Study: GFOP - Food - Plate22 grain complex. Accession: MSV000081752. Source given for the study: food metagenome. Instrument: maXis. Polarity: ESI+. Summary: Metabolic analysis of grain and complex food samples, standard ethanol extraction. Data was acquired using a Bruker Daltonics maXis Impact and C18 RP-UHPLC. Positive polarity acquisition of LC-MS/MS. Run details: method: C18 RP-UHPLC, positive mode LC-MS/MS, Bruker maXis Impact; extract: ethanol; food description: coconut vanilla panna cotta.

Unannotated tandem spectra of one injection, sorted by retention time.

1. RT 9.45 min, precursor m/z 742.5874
High, 30-100% at m/z 311.303.
Mid, 5-30% at m/z 133.090, 312.306.
Low, 0-5% at m/z 177.117, 313.307, 725.558, 742.588.

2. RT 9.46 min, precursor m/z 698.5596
High, 30-100% at m/z 311.303.
Mid, 5-30% at m/z 184.078, 312.307.
Low, 0-5% at m/z 89.063, 133.089, 177.117, 313.310.

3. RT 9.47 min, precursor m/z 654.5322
High, 30-100% at m/z 311.303.
Mid, 5-30% at m/z 312.307.
Low, 0-5% at m/z 133.090, 313.310.

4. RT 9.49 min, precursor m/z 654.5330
High, 30-100% at m/z 311.303.
Mid, 5-30% at m/z 312.307.
Low, 0-5% at m/z 133.089, 313.308.

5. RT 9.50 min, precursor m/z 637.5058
High, 30-100% at m/z 311.303.
Mid, 5-30% at m/z 312.308, 493.438.
Low, 0-5% at m/z 494.442, 597.434, 634.163, 635.167.

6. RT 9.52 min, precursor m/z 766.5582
High, 30-100% at m/z 184.078, 341.315, 625.536, 626.540.
Mid, 5-30% at m/z 328.272, 342.316, 627.539.
Low, 0-5% at m/z 95.088, 109.104, 119.090, 131.089, 201.170, 267.274, 329.275, 359.269, 395.328, 628.549.

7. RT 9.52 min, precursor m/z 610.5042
High, 30-100% at m/z 311.302.
Mid, 5-30% at m/z 312.307, 355.081.
Low, 0-5% at m/z 133.090, 223.073, 285.017, 299.067, 313.311, 371.115, 467.422.

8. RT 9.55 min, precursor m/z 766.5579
High, 30-100% at m/z 184.079, 341.314, 625.535, 626.538.
Mid, 5-30% at m/z 328.273, 342.318, 627.541.
Low, 0-5% at m/z 95.088, 119.090, 131.089, 133.105, 185.082, 201.169, 267.276, 310.318, 359.267.

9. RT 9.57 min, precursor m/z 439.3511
High, 30-100% at m/z 439.352.
Low, 0-5% at m/z 139.079, 165.095, 231.144, 437.335.

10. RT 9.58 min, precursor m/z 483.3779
High, 30-100% at m/z 483.378.
Mid, 5-30% at m/z 480.560, 481.570.
Low, 0-5% at m/z 481.366.

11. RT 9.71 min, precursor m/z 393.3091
High, 30-100% at m/z 149.028, 393.307.
Mid, 5-30% at m/z 150.028, 264.271, 281.173.
Low, 0-5% at m/z 184.080.

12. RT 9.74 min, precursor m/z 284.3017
High, 30-100% at m/z 284.302.
Mid, 5-30% at m/z 266.289.
Low, 0-5% at m/z 69.073, 70.069, 83.089, 84.083, 97.106, 98.101, 112.115, 126.131, 149.951, 154.164, 158.988, 182.195, 190.007, 224.251, 228.898, 267.293.

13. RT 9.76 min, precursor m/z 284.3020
High, 30-100% at m/z 284.302.
Mid, 5-30% at m/z 70.068, 84.084, 266.290.
Low, 0-5% at m/z 69.074, 71.088, 81.073, 83.089, 85.105, 95.088, 96.089, 97.104, 98.100, 111.122, 112.116, 126.131, 154.167, 210.225, 224.240, 238.259, 252.272, 267.294.

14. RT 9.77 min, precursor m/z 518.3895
High, 30-100% at m/z 361.203, 417.266.
Mid, 5-30% at m/z 249.075, 305.138, 362.206, 418.269, 473.332, 474.335.
Low, 0-5% at m/z 306.139, 363.204.

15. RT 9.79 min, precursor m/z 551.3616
High, 30-100% at m/z 551.362.
Mid, 5-30% at m/z 339.336.
Low, 0-5% at m/z 340.335, 549.382.

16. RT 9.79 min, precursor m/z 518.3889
High, 30-100% at m/z 305.135, 361.201, 417.268, 473.330.
Mid, 5-30% at m/z 249.072, 362.203, 417.212, 418.267, 474.333.
Low, 0-5% at m/z 339.330.

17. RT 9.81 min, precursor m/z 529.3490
High, 30-100% at m/z 529.348.
Mid, 5-30% at m/z 339.333, 340.340, 361.198.
Low, 0-5% at m/z 417.266.

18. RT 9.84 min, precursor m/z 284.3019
High, 30-100% at m/z 284.302.
Mid, 5-30% at m/z 84.084, 266.291.
Low, 0-5% at m/z 67.058, 69.074, 70.069, 71.089, 81.074, 83.089, 85.087, 85.104, 95.089, 97.105, 98.100, 109.107, 111.120, 112.115, 126.130, 154.164, 196.213, 210.225, 224.244, 238.263, 252.274, 267.295.

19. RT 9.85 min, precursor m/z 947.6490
High, 30-100% at m/z 947.652.
Mid, 5-30% at m/z 521.394, 523.409.
Low, 0-5% at m/z 133.089, 184.080, 311.303, 315.024, 325.010, 326.009, 339.333, 340.336, 341.327, 451.349, 522.397, 524.413, 689.656, 690.664, 945.633.

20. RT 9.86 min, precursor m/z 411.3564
High, 30-100% at m/z 81.072, 85.103, 95.089, 109.105, 155.147, 183.177, 411.357.
Mid, 5-30% at m/z 67.058, 71.088, 83.089, 93.074, 96.092, 123.121, 137.136, 151.078, 156.150, 191.112.

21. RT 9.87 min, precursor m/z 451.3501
High, 30-100% at m/z 451.350.
Low, 0-5% at m/z 451.289.

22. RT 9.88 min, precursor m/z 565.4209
High, 30-100% at m/z 565.421.
Mid, 5-30% at m/z 211.135, 310.320, 343.258, 355.293, 365.238, 377.279, 427.351, 449.336, 563.403.
Low, 0-5% at m/z 135.120, 140.070, 153.132, 154.135, 173.124, 183.180, 227.166, 282.285, 356.294, 357.299, 366.243, 378.279, 421.305, 422.307, 428.355, 450.336.

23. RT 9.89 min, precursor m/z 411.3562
High, 30-100% at m/z 85.104, 95.089, 109.104, 155.147, 411.356.
Mid, 5-30% at m/z 67.057, 71.084, 81.073, 83.088, 97.104, 123.120, 127.115, 137.136, 183.179, 211.210.
Low, 0-5% at m/z 69.072, 79.058, 96.092, 110.106, 111.119, 156.153, 165.168, 184.183.

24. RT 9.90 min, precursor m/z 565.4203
High, 30-100% at m/z 565.419.
Mid, 5-30% at m/z 140.073, 211.135, 355.293, 365.237, 427.350, 449.336, 563.398.
Low, 0-5% at m/z 237.151, 282.286, 310.315, 327.348, 419.288, 428.358.

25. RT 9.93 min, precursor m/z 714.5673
High, 30-100% at m/z 262.259.
Mid, 5-30% at m/z 184.079, 233.232, 250.259, 263.263, 272.265, 280.270, 504.488, 516.489, 517.491, 518.504, 534.503, 535.504, 696.555.
Low, 0-5% at m/z 234.229, 245.233, 251.262, 264.266, 281.272, 505.490, 697.563.

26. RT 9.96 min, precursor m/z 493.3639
High, 30-100% at m/z 341.313.
Mid, 5-30% at m/z 242.289, 342.316, 451.349.
Low, 0-5% at m/z 270.322, 343.322.

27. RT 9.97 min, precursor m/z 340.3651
High, 30-100% at m/z 340.365.
Mid, 5-30% at m/z 88.079.
Low, 0-5% at m/z 270.324.

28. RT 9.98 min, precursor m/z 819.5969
High, 30-100% at m/z 184.078, 196.077, 819.598.
Mid, 5-30% at m/z 185.081, 637.533.
Low, 0-5% at m/z 98.099, 197.081, 339.336, 340.335, 633.502, 816.568.

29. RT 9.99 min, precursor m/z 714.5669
High, 30-100% at m/z 262.259.
Mid, 5-30% at m/z 184.077, 250.257, 263.262, 280.268, 516.488, 517.487, 518.508, 534.496, 535.502, 696.557.
Low, 0-5% at m/z 185.083, 233.233, 234.227, 245.229, 251.263, 264.269, 272.265, 281.275, 296.268, 504.494, 568.555, 574.569, 575.510, 586.566, 697.565, 711.455, 712.479.

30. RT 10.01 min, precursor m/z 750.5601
High, 30-100% at m/z 184.078, 359.266.
Mid, 5-30% at m/z 95.088, 121.106, 131.091, 133.107, 135.119, 145.106, 294.320, 307.310, 339.335, 360.271, 361.276, 392.302, 393.306, 609.538, 610.541, 613.536, 614.535, 747.535.
Low, 0-5% at m/z 117.071, 129.058, 201.169, 203.186, 327.295, 328.274, 466.342, 748.544.

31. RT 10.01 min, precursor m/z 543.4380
High, 30-100% at m/z 383.322, 541.423.
Mid, 5-30% at m/z 127.115, 201.154, 257.214, 325.245, 375.216, 381.309, 384.297, 384.330, 399.320, 543.431.
Low, 0-5% at m/z 109.107, 183.179.

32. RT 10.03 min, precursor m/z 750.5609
High, 30-100% at m/z 359.266.
Mid, 5-30% at m/z 131.088, 133.104, 145.105, 184.078, 201.169, 294.322, 307.308, 328.270, 360.268, 361.278, 392.301, 393.304, 609.536, 610.544, 613.535.
Low, 0-5% at m/z 95.089, 117.073, 119.088, 121.105, 129.058, 135.120, 147.122, 149.137, 159.121, 185.139, 308.311, 466.340.

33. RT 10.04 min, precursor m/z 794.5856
High, 30-100% at m/z 184.078.
Mid, 5-30% at m/z 185.081, 651.549, 652.553, 794.584.
Low, 0-5% at m/z 653.557.

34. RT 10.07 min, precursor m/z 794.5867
High, 30-100% at m/z 184.077, 651.549.
Mid, 5-30% at m/z 185.081, 652.554, 794.588.
Low, 0-5% at m/z 145.104, 341.312, 653.553.

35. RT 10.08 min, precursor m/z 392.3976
High, 30-100% at m/z 308.303, 392.398.
Mid, 5-30% at m/z 84.046, 100.079, 107.087, 109.103, 112.079, 135.120, 306.323, 307.328, 309.305, 310.311, 320.338, 324.333, 334.354, 336.333, 337.338.
Low, 0-5% at m/z 93.074, 110.098, 123.122, 168.144, 264.273, 292.307, 294.323, 332.340, 350.385, 360.370, 374.387.

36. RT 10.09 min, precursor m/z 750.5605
High, 30-100% at m/z 359.266.
Mid, 5-30% at m/z 184.077, 201.169, 294.323, 307.306, 328.269, 360.269, 392.300, 609.538, 610.542.
Low, 0-5% at m/z 91.057, 95.089, 105.073, 107.090, 117.073, 119.088, 121.105, 129.058, 131.089, 133.104, 135.120, 145.105, 159.120, 267.216, 308.309, 361.275, 393.304, 466.338.

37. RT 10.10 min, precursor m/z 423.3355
High, 30-100% at m/z 165.095.
Mid, 5-30% at m/z 81.072, 95.088, 109.105, 121.105, 123.119, 149.101, 164.087, 166.098, 177.096, 191.112, 203.110, 205.127.
Low, 0-5% at m/z 107.089, 133.105, 135.119, 137.098, 137.137, 147.117, 149.137, 151.077, 163.154, 173.098, 179.109, 187.114, 220.147, 231.142, 421.244.

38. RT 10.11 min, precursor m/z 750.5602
High, 30-100% at m/z 359.266.
Mid, 5-30% at m/z 121.105, 129.058, 131.089, 135.120, 159.121, 184.077, 201.168, 294.322, 307.306, 360.269, 392.301, 393.304, 609.538.
Low, 0-5% at m/z 91.057, 95.089, 105.073, 107.088, 117.073, 119.089, 133.104, 145.104, 147.121, 173.137, 308.310, 328.271, 466.341, 610.543.

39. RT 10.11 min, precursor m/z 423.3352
High, 30-100% at m/z 165.095.
Mid, 5-30% at m/z 81.073, 107.088, 109.104, 137.138, 149.102, 164.087, 166.099, 177.096, 191.110, 203.110, 205.129, 217.127, 231.146.
Low, 0-5% at m/z 95.087, 123.122, 133.106, 135.121, 136.090, 137.099, 147.121, 149.134, 163.150, 179.111, 187.118, 189.096, 219.144, 423.335.

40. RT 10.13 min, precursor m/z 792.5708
High, 30-100% at m/z 184.077, 651.548.
Mid, 5-30% at m/z 185.081, 652.553, 653.557.
Low, 0-5% at m/z 196.077, 267.274, 341.311, 354.285, 385.286.

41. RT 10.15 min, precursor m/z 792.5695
High, 30-100% at m/z 184.078, 651.549.
Mid, 5-30% at m/z 185.081, 652.553, 653.556.
Low, 0-5% at m/z 131.090, 341.314, 354.287, 385.285.

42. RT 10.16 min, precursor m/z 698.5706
High, 30-100% at m/z 184.078, 262.258.
Mid, 5-30% at m/z 250.259, 263.262, 280.272, 500.495, 518.501.
Low, 0-5% at m/z 121.102, 125.003, 233.233, 256.271, 281.272, 365.108, 488.488, 502.502, 519.505, 554.548, 572.555, 599.527, 603.549, 680.549, 681.568.

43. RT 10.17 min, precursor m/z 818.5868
High, 30-100% at m/z 184.078.
Mid, 5-30% at m/z 196.078, 677.565, 678.568.
Low, 0-5% at m/z 125.001, 185.080, 354.284, 633.501, 679.574, 818.578.

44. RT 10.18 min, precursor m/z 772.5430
High, 30-100% at m/z 184.077, 729.501, 772.539.
Mid, 5-30% at m/z 120.970, 146.003, 164.013, 307.309, 359.264, 418.316, 445.279, 461.214, 631.523, 632.516, 635.555, 730.504, 731.500, 770.528, 771.014.
Low, 0-5% at m/z 86.099, 132.090, 159.122, 201.170, 360.266, 462.219, 609.548, 628.547, 633.533, 770.869.

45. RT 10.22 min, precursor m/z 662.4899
High, 30-100% at m/z 521.467, 522.471.
Mid, 5-30% at m/z 183.178, 265.259, 523.476.
Low, 0-5% at m/z 83.089, 95.089, 97.106, 109.105, 121.105, 123.118, 135.121, 195.006, 226.221, 257.217, 308.301, 339.296, 522.533.

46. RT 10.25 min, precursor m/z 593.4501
High, 30-100% at m/z 593.453.
Mid, 5-30% at m/z 383.322, 393.263, 449.335, 591.434.
Low, 0-5% at m/z 237.154, 257.211, 261.228, 310.315, 335.263, 355.288, 405.309, 421.292, 427.351.

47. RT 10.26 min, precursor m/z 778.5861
High, 30-100% at m/z 184.077, 283.024.
Mid, 5-30% at m/z 185.082, 359.267, 495.451, 778.594.
Low, 0-5% at m/z 284.027, 337.282, 360.266, 418.314, 496.455, 639.546.

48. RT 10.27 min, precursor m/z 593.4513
High, 30-100% at m/z 593.450.
Mid, 5-30% at m/z 371.283, 383.318, 393.270, 427.349, 449.332, 591.433.
Low, 0-5% at m/z 95.088, 127.115, 153.130, 183.180, 211.134, 355.301, 356.296, 384.326, 394.277, 405.307, 428.346, 450.335.

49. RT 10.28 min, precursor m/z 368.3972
High, 30-100% at m/z 368.397.
Mid, 5-30% at m/z 172.171, 200.207, 256.270.

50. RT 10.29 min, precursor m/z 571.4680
High, 30-100% at m/z 353.276, 383.323, 409.341.
Mid, 5-30% at m/z 109.104, 127.114, 135.118, 153.130, 155.147, 183.179, 201.153, 227.165, 257.216, 354.279, 355.285, 356.289, 371.282, 381.308, 384.324, 410.341, 427.354, 428.352, 437.370.
Low, 0-5% at m/z 95.087, 111.087, 411.347, 438.378.

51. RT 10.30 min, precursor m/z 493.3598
High, 30-100% at m/z 327.260, 493.359.
Mid, 5-30% at m/z 71.088, 95.088, 99.085, 109.107, 127.116, 155.146, 270.321, 299.228, 321.214, 328.260, 349.240, 355.295, 377.276.
Low, 0-5% at m/z 85.105, 128.114, 156.150, 183.180, 242.285, 300.231, 327.216, 350.245.
